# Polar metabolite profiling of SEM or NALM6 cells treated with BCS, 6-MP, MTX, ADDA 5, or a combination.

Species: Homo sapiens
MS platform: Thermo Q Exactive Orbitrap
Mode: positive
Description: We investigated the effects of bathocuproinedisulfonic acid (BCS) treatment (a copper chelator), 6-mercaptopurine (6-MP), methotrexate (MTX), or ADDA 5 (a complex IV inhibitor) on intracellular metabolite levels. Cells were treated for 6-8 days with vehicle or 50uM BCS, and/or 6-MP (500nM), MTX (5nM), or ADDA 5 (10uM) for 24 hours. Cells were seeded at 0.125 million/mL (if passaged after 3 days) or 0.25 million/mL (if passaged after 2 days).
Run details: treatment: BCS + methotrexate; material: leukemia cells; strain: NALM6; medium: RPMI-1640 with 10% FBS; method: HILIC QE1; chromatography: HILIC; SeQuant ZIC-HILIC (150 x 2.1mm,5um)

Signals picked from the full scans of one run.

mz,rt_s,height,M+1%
197.092,408,1.3e5,-
302.087,410,1.5e5,-
418.145,410,1.2e5,-
146.081,411,2.5e5,-
271.092,413,8.1e5,-
209.003,413,2.6e5,-
345.103,413,2.0e5,-
248.124,413,1.6e5,-
147.040,415,1.1e5,-
488.151,415,1.1e5,-
242.113,415,1.0e5,-
237.108,416,2.6e5,-
357.081,416,9.1e4,-
332.108,418,1.2e5,-
198.149,418,1.1e5,-
436.222,418,1.1e5,-
319.124,419,4.4e5,-
265.103,419,4.3e5,-
261.072,419,3.5e5,-
349.076,419,2.7e5,-
228.061,419,2.6e5,-
381.039,419,2.4e5,-
401.214,419,2.3e5,-
385.135,419,2.2e5,-
294.069,419,2.2e5,-
203.062,419,2.2e5,-
219.057,419,2.1e5,-
300.070,419,1.9e5,-
176.055,419,1.8e5,-
314.085,419,1.7e5,-
732.553,419,1.6e5,-
282.117,419,1.6e5,-
428.076,419,1.6e5,-
182.044,419,1.5e5,-
357.140,419,1.4e5,-
317.048,419,1.3e5,-
139.119,419,1.3e5,-
386.119,419,1.2e5,-
267.118,419,1.2e5,-
195.061,419,1.1e5,-
273.108,419,1.1e5,-
86.096,419,9.8e4,-
366.132,421,5.3e5,-
224.066,421,3.7e5,-
314.097,421,2.7e5,-
352.320,421,1.7e5,-
223.092,421,1.2e5,-
119.081,421,9.8e4,-
272.087,423,7.1e5,-
88.076,423,6.3e5,-
205.068,423,4.6e5,-
288.071,423,2.2e5,-
243.061,423,1.4e5,-
298.053,423,1.4e5,-
360.092,423,1.3e5,-
100.039,423,1.3e5,-
247.140,423,1.2e5,-
208.081,424,8.2e5,-
166.090,424,4.4e5,-
231.030,424,1.4e5,-
302.098,424,1.4e5,-
196.006,424,9.8e4,-
189.984,426,1.4e5,-
254.077,426,1.4e5,-
174.087,427,1.9e5,-
170.117,427,1.3e5,-
344.108,429,6.1e5,-
263.087,429,6.0e5,-
336.092,429,5.1e5,-
150.076,429,5.0e5,-
232.042,429,4.6e5,-
214.032,429,4.6e5,-
349.124,429,3.0e5,-
286.103,429,2.7e5,-
158.044,429,2.7e5,-
332.146,429,2.6e5,-
337.031,429,2.3e5,-
227.102,429,2.0e5,-
432.124,429,1.3e5,-
186.039,429,1.1e5,-
147.055,429,9.4e4,-
332.095,431,7.9e5,-
392.118,431,5.5e5,-
343.161,431,3.1e5,-
308.097,431,1.9e5,-
375.198,431,1.5e5,-
339.102,431,1.3e5,-
469.038,431,1.1e5,-
206.102,432,7.6e5,-
88.112,432,3.6e5,-
188.055,432,3.5e5,-
405.113,432,3.0e5,-
334.075,432,1.8e5,-
680.479,432,1.5e5,-
352.087,432,1.4e5,-
228.050,432,1.3e5,-
227.183,432,1.3e5,-
378.150,432,1.2e5,-
260.087,432,1.0e5,-
340.077,434,1.8e5,-
124.076,434,1.2e5,-
254.107,435,3.3e5,-
456.070,435,2.8e5,-
190.050,435,1.7e5,-
354.227,435,1.3e5,-
147.028,437,5.0e5,-
338.098,437,4.8e5,-
107.065,437,4.5e5,-
362.083,437,4.4e5,-
297.134,437,3.3e5,-
361.087,437,1.7e5,-
138.091,437,1.5e5,-
445.177,437,1.5e5,-
312.092,437,1.3e5,-
290.240,437,1.1e5,-
151.086,437,9.9e4,-
330.129,437,9.3e4,-
90.055,439,8.7e5,-
411.120,439,7.1e5,-
284.106,439,4.1e5,-
132.071,439,2.5e5,-
150.127,439,1.4e5,-
294.109,439,1.3e5,-
548.227,439,1.2e5,-
123.079,440,7.0e5,-
153.077,440,6.5e5,-
76.039,440,3.0e5,-
178.108,440,2.3e5,-
82.052,440,1.6e5,-
135.080,440,1.4e5,-
124.090,442,8.4e5,-
111.066,442,5.0e5,-
155.092,442,3.3e5,-
445.977,442,2.0e5,-
196.119,442,2.0e5,-
107.060,442,1.3e5,-
124.099,442,1.1e5,-
405.208,445,2.0e5,-
226.083,445,1.7e5,-
136.112,445,1.6e5,-
126.087,445,1.5e5,-
197.055,448,5.4e5,-
258.140,448,2.8e5,-
86.096,448,2.5e5,-
204.063,448,1.7e5,-
118.050,448,1.6e5,-
132.055,448,1.4e5,-
314.107,450,8.1e5,-
285.046,450,7.6e5,-
393.049,450,7.4e5,-
251.123,450,7.3e5,-
342.043,450,7.1e5,-
501.053,450,6.6e5,-
497.059,450,5.9e5,-
391.052,450,5.8e5,-
305.097,450,5.8e5,-
390.059,450,5.6e5,-
287.043,450,5.4e5,-
707.074,450,5.1e5,-
135.095,450,4.5e5,-
389.179,450,4.2e5,-
432.143,450,4.1e5,-
503.050,450,4.0e5,-
408.113,450,4.0e5,-
78.067,450,3.8e5,-
442.058,450,3.6e5,-
495.062,450,3.4e5,-
197.044,450,3.4e5,-
721.053,450,3.3e5,-
143.056,450,3.3e5,-
395.046,450,3.1e5,-
270.147,450,3.1e5,-
181.049,450,3.1e5,-
121.039,450,3.0e5,-
98.984,450,2.5e5,-
243.049,450,2.4e5,-
386.119,450,2.4e5,-
149.034,450,2.3e5,-
301.052,450,2.3e5,-
170.044,450,2.3e5,-
214.032,450,2.3e5,-
309.128,450,2.2e5,-
204.050,450,2.2e5,-
263.145,450,2.2e5,-
364.134,450,1.9e5,-
338.157,450,1.9e5,-
123.988,450,1.8e5,-
190.129,450,1.8e5,-
281.095,450,1.7e5,-
294.101,450,1.7e5,-
344.041,450,1.6e5,-
71.073,450,1.5e5,-
315.068,450,1.5e5,-
158.165,450,1.3e5,-
198.039,450,1.2e5,-
293.086,451,4.7e5,-
100.112,451,4.5e5,-
283.049,451,4.4e5,-
261.060,451,3.9e5,-
450.047,451,3.5e5,-
